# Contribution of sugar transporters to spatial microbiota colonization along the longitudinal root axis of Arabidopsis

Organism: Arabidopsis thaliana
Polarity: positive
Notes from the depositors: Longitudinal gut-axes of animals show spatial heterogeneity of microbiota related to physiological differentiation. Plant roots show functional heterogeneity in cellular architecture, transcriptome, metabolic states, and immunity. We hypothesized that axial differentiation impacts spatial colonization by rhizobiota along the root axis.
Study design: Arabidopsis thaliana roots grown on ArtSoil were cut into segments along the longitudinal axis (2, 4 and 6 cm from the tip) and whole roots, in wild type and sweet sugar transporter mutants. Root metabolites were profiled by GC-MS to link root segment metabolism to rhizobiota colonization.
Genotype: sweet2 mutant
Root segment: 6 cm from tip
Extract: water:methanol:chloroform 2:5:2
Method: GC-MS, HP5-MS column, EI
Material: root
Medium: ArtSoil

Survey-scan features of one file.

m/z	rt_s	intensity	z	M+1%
392.2	831	6.2e3	1	38
302.1	831	5.5e3	1	27
205.0	831	1.9e3	-	-
227.0	831	1.4e3	-	-
146.0	831	1.9e3	-	-
204.1	832	6.5e3	-	-
281.0	833	3.8e3	-	-
400.9	833	1.7e3	-	-
355.0	833	5.2e3	1	36
341.0	833	3.5e3	1	35
429.1	833	8.5e3	1	42
221.1	833	5.7e3	1	25
431.1	833	2.6e3	1	37
266.9	833	1.4e3	-	-
357.0	834	1.7e3	1	26
143.0	835	1.5e3	-	-
270.1	835	3.5e3	1	26
246.1	835	3.3e3	1	28
230.1	835	1.7e3	-	-
305.1	835	2.3e3	-	-
255.0	836	1.4e3	-	-
193.0	837	2.1e3	-	-
204.1	838	1.1e4	-	-
142.0	838	1.8e3	-	-
206.1	838	1.4e3	-	-
191.0	838	6.7e3	1	23
205.0	838	3.4e3	-	-
217.1	839	5.0e3	-	-
157.0	839	2.5e3	-	-
115.0	840	2.5e3	-	-
189.0	840	1.9e3	-	-
213.0	840	1.7e3	-	-
146.0	840	2.3e3	-	-
292.1	840	1.8e3	-	-
171.0	840	1.4e3	-	-
221.0	840	4.9e3	-	-
129.0	840	5.3e3	-	-
333.1	840	2.6e3	1	35
259.0	840	1.9e3	1	28
319.1	840	1.9e3	1	28
219.0	840	1.4e3	-	-
222.0	840	1.3e3	-	-
211.0	840	8.8e3	1	21
305.1	840	5.4e3	1	31
231.1	840	3.9e3	-	-
67.0	840	3.3e3	-	-
72.0	840	2.4e3	-	-
143.0	840	2.4e3	-	-
229.0	840	2.3e3	-	-
185.0	840	2.2e3	-	-
184.0	840	1.6e3	-	-
141.0	840	1.3e3	-	-
465.2	841	6.7e3	1	42
133.0	841	6.7e3	-	-
183.0	841	6.5e3	-	-
285.0	841	2.4e3	-	-
116.0	841	2.3e3	-	-
303.1	841	1.9e3	-	-
301.0	841	1.8e3	-	-
215.0	841	1.5e3	-	-
99.0	841	1.4e3	-	-
257.0	841	6.4e3	1	26
146.1	844	2.2e3	-	-
160.0	844	1.7e3	-	-
258.2	845	6.8e3	1	27
145.0	845	4.9e3	-	-
204.1	845	2.2e3	-	-
201.0	845	1.9e3	-	-
95.0	845	1.5e3	-	-
257.1	845	1.5e3	-	-
185.0	845	1.4e3	-	-
132.0	845	8.8e3	-	-
129.0	845	6.6e3	-	-
217.1	846	6.5e3	-	-
218.1	846	2.7e3	-	-
231.0	846	1.4e3	-	-
334.1	846	1.3e3	-	-
209.0	846	2.5e3	1	25
118.0	847	3.1e3	-	-
224.1	847	1.8e3	-	-
292.1	847	4.7e3	-	-
293.1	847	1.8e3	-	-
333.1	847	4.8e3	-	-
219.0	847	2.1e3	-	-
305.1	847	1.8e3	-	-
174.0	852	2.0e3	-	-
172.0	852	1.3e3	-	-
316.1	852	2.8e3	1	33
173.0	852	2.2e3	-	-
379.1	856	1.7e3	1	33
146.0	856	4.1e3	-	-
233.0	856	1.4e3	-	-
134.0	856	2.3e3	-	-
119.0	856	2.2e3	-	-
72.1	857	3.9e3	-	-
258.0	857	2.0e3	-	-
145.0	857	1.7e3	-	-
118.0	857	1.6e3	-	-
200.0	857	1.6e3	-	-
104.0	857	1.4e3	-	-
406.1	857	1.4e3	-	-
116.0	857	4.5e3	-	-
232.0	857	2.7e3	-	-
230.1	857	2.3e3	-	-
83.0	857	2.1e3	-	-
215.0	857	2.0e3	-	-
216.0	857	1.5e3	-	-
133.0	857	1.2e4	-	-
246.1	857	1.2e4	-	-
117.0	857	9.1e3	-	-
231.1	857	8.6e3	-	-
143.0	857	6.6e3	-	-
247.1	857	6.2e3	1	27
101.0	857	4.7e3	-	-
189.0	857	4.4e3	-	-
130.0	857	4.0e3	-	-
205.0	857	3.8e3	-	-
176.0	857	3.8e3	-	-
204.0	857	3.8e3	-	-
172.1	857	3.5e3	-	-
218.1	857	3.1e3	-	-
163.0	857	2.4e3	-	-
257.0	857	2.4e3	-	-
214.0	857	2.3e3	-	-
288.1	857	2.3e3	1	33
244.1	857	2.3e3	-	-
102.0	857	2.2e3	-	-
113.0	857	2.1e3	-	-
332.1	857	1.9e3	-	-
99.0	857	1.8e3	-	-
203.0	857	1.7e3	-	-
61.0	857	1.7e3	-	-
272.0	857	1.6e3	-	-
144.0	857	1.5e3	-	-
110.0	857	1.4e3	-	-
234.0	857	1.3e3	-	-
290.1	857	1.2e4	1	25
103.0	857	8.9e3	-	-
89.0	857	8.9e3	1	13
217.1	857	7.7e3	-	-
191.0	857	4.1e3	-	-
156.0	857	3.5e3	-	-
264.0	857	3.0e3	-	-
319.1	857	1.9e3	-	-
228.0	857	1.8e3	-	-
190.0	857	1.7e3	-	-
142.0	857	1.7e3	-	-
229.0	857	1.5e3	-	-
361.1	857	2.0e3	-	-
188.0	857	1.9e3	-	-
169.0	857	1.4e3	-	-
220.0	860	1.3e3	-	-
336.1	860	1.4e3	-	-
335.1	861	3.9e3	1	36
243.1	861	2.5e3	-	-
347.1	861	1.6e3	-	-
264.1	862	9.2e3	1	24
279.0	862	2.5e3	-	-
221.1	863	1.2e4	1	25
295.1	863	5.5e3	1	30
355.0	863	1.6e3	1	36
341.0	863	1.4e3	-	-
281.0	863	4.9e3	1	28
242.0	863	3.0e3	-	-
219.0	863	2.5e3	-	-
369.1	863	2.1e3	-	-
271.0	863	1.7e3	-	-
327.0	866	2.5e3	-	-
405.0	866	1.8e3	1	43
156.0	866	1.9e3	-	-
213.0	866	1.5e3	-	-
228.1	867	3.5e3	-	-
361.2	868	1.9e3	1	31
110.0	869	2.1e3	-	-
179.0	869	1.7e3	-	-
157.0	870	9.0e3	-	-
316.1	870	6.2e3	1	26
246.0	870	2.1e3	-	-
245.1	870	3.5e3	-	-
231.0	870	2.0e3	-	-
202.0	872	1.4e3	-	-
277.1	872	6.8e3	1	28
364.2	872	3.6e3	-	-
172.0	872	3.1e3	-	-
263.1	872	1.8e3	-	-
291.1	872	1.5e3	-	-
335.1	872	2.9e3	-	-
292.1	875	9.3e3	1	34
305.1	875	7.6e3	1	34
275.1	875	1.2e4	1	28
247.1	875	8.4e3	1	28
129.0	875	7.3e3	-	-
365.2	875	3.9e3	1	30
220.1	875	3.7e3	-	-
221.0	875	3.4e3	1	25
435.2	875	2.3e3	1	35
157.0	875	7.9e3	-	-
159.0	875	4.4e3	-	-
230.1	875	2.0e3	-	-
197.0	875	1.7e3	-	-
113.0	875	1.7e3	-	-
301.1	875	1.6e3	-	-
345.1	875	1.6e3	-	-
271.0	875	1.5e3	-	-
375.1	875	1.4e3	-	-
233.0	875	1.4e3	-	-
133.0	875	1.2e4	-	-
117.0	875	9.2e3	1	16
191.0	875	6.3e3	1	22
72.1	875	5.7e3	-	-
359.1	875	2.6e3	-	-
175.0	875	2.5e3	-	-
85.0	875	2.2e3	-	-
163.0	875	1.9e3	-	-
216.1	875	1.7e3	-	-
361.0	875	1.5e3	-	-
291.1	875	1.4e3	-	-
316.1	876	1.1e4	-	-
146.1	876	1.1e4	-	-
173.0	876	1.0e4	-	-
245.1	876	8.1e3	-	-
190.1	876	7.4e3	-	-
174.0	876	5.8e3	-	-
116.0	876	5.2e3	-	-
101.0	876	5.1e3	-	-
143.0	876	4.7e3	-	-
89.0	876	4.6e3	-	-
99.0	876	4.6e3	-	-
132.0	876	4.5e3	-	-
317.1	876	4.5e3	-	-
102.0	876	3.9e3	-	-
115.0	876	3.5e3	-	-
158.0	876	3.4e3	-	-
335.1	876	3.1e3	-	-
135.0	876	2.8e3	-	-
70.0	876	2.7e3	-	-
215.1	876	2.7e3	-	-
229.0	876	2.6e3	-	-
86.0	876	2.4e3	-	-
289.1	876	1.9e3	-	-
315.1	876	1.8e3	-	-
155.0	876	1.5e3	-	-
141.0	876	1.5e3	-	-
406.1	876	1.4e3	-	-
144.0	876	1.3e3	-	-
199.0	876	1.3e3	-	-
357.1	876	8.2e3	-	-
130.0	876	7.3e3	-	-
172.0	876	7.2e3	-	-
356.1	876	7.0e3	-	-
330.1	876	6.8e3	-	-
202.0	876	5.0e3	-	-
262.1	876	4.9e3	-	-
259.1	876	4.2e3	-	-
263.1	876	3.6e3	-	-
303.1	876	3.4e3	-	-
358.1	876	3.4e3	-	-
203.0	876	3.0e3	-	-
242.1	876	2.8e3	-	-
246.1	876	2.7e3	-	-
260.1	876	2.7e3	-	-
231.0	876	2.5e3	-	-
288.1	876	2.4e3	-	-
318.1	876	2.3e3	-	-
302.1	876	2.1e3	-	-
257.0	876	1.6e3	-	-
329.0	876	1.5e3	-	-
304.0	876	1.4e3	-	-
198.0	876	1.4e3	-	-
314.0	876	1.3e3	-	-
258.1	876	6.2e3	-	-
84.0	876	3.6e3	-	-
114.0	876	2.6e3	-	-
186.1	876	2.3e3	-	-
278.1	876	1.9e3	-	-
200.0	876	1.5e3	-	-
269.0	876	1.4e3	-	-
277.1	876	5.5e3	-	-
364.2	877	3.2e3	-	-
264.1	877	1.6e3	-	-
430.2	878	1.5e3	-	-
518.3	878	8.0e3	1	51
428.2	878	5.4e3	-	-
429.2	878	2.7e3	-	-
403.2	878	1.9e3	1	44
520.3	879	2.5e3	1	37
503.2	879	1.7e3	1	53
160.0	879	1.9e3	-	-
303.1	880	2.0e3	-	-
379.1	881	1.4e3	1	32
295.1	882	5.6e3	1	28
113.0	884	6.9e3	-	-
198.1	884	3.0e3	-	-
272.1	884	2.1e3	-	-
96.0	884	1.9e3	-	-
435.2	884	1.3e3	-	-
255.0	884	1.3e3	-	-
304.1	885	5.9e3	-	-
84.0	885	4.5e3	-	-
257.1	885	3.1e3	-	-
393.1	885	2.5e3	-	-
315.1	885	2.5e3	-	-
180.0	885	2.3e3	-	-
350.1	885	2.3e3	-	-
434.2	885	2.1e3	-	-
194.0	885	1.8e3	-	-
243.1	885	1.2e4	-	-
247.1	885	9.6e3	-	-
256.1	885	9.5e3	-	-
132.0	885	9.4e3	-	-
333.1	885	9.0e3	-	-
169.1	885	6.7e3	-	-
331.1	885	6.4e3	-	-
82.0	885	6.3e3	-	-
228.1	885	6.0e3	-	-
242.1	885	5.9e3	-	-
188.1	885	5.0e3	-	-
126.0	885	4.8e3	-	-
448.3	885	4.7e3	1	42
240.1	885	4.6e3	-	-
85.0	885	4.5e3	-	-
336.1	885	4.4e3	1	31
67.0	885	4.3e3	-	-
200.0	885	4.1e3	-	-
61.0	885	3.9e3	1	10
342.1	885	3.4e3	-	-
359.2	885	3.2e3	-	-
154.0	885	3.1e3	-	-
271.1	885	2.8e3	-	-
112.0	885	2.7e3	-	-
241.1	885	2.7e3	-	-
391.2	885	2.6e3	-	-
236.0	885	2.6e3	-	-
185.0	885	2.4e3	-	-
80.0	885	2.3e3	-	-
480.3	885	2.2e3	1	45
107.0	885	2.1e3	-	-
335.1	885	2.0e3	-	-
379.1	885	1.9e3	-	-
182.0	885	1.7e3	-	-
347.1	885	1.7e3	-	-
253.0	885	1.5e3	-	-
363.1	885	1.5e3	-	-
314.1	885	1.5e3	-	-
227.0	885	1.4e3	-	-
344.1	885	1.2e4	-	-
116.1	885	1.2e4	-	-
366.2	885	1.2e4	1	30
142.0	885	1.2e4	-	-
215.1	885	1.2e4	-	-
332.1	885	1.1e4	-	-
276.1	885	1.1e4	-	-
115.0	885	1.1e4	-	-
128.0	885	1.1e4	-	-
302.1	885	1.0e4	-	-
466.3	885	1.0e4	1	42
245.1	885	1.0e4	-	-
127.0	885	1.0e4	-	-
279.1	885	1.0e4	1	23
464.2	885	9.0e3	1	49
268.1	885	8.2e3	-	-
270.1	885	7.6e3	-	-
265.1	885	7.6e3	1	29
235.1	885	7.2e3	-	-
345.1	885	7.2e3	-	-
358.2	885	6.8e3	-	-
88.0	885	6.1e3	-	-
87.0	885	5.9e3	-	-
390.2	885	5.9e3	-	-
260.1	885	5.8e3	-	-
259.1	885	5.8e3	-	-
144.0	885	5.5e3	-	-
99.0	885	5.5e3	-	-
214.0	885	5.3e3	-	-
334.1	885	5.1e3	-	-
141.0	885	5.1e3	-	-
86.0	885	5.1e3	-	-
187.0	885	5.0e3	-	-
303.1	885	4.5e3	-	-
170.0	885	4.3e3	-	-
151.0	885	4.1e3	-	-
248.1	885	4.0e3	-	-
261.1	885	4.0e3	-	-
168.0	885	3.9e3	-	-
155.0	885	3.7e3	-	-
432.2	885	3.7e3	-	-
71.0	885	3.7e3	-	-
290.1	885	3.5e3	-	-
554.3	885	3.1e3	1	52
196.0	885	3.0e3	-	-
171.0	885	2.8e3	-	-
286.1	885	2.8e3	-	-
254.1	885	2.7e3	-	-
433.2	885	2.7e3	-	-
140.0	885	2.5e3	-	-
81.0	885	2.4e3	-	-
360.1	885	2.3e3	-	-
68.0	885	2.3e3	-	-
249.1	885	2.3e3	-	-
110.0	885	1.9e3	-	-
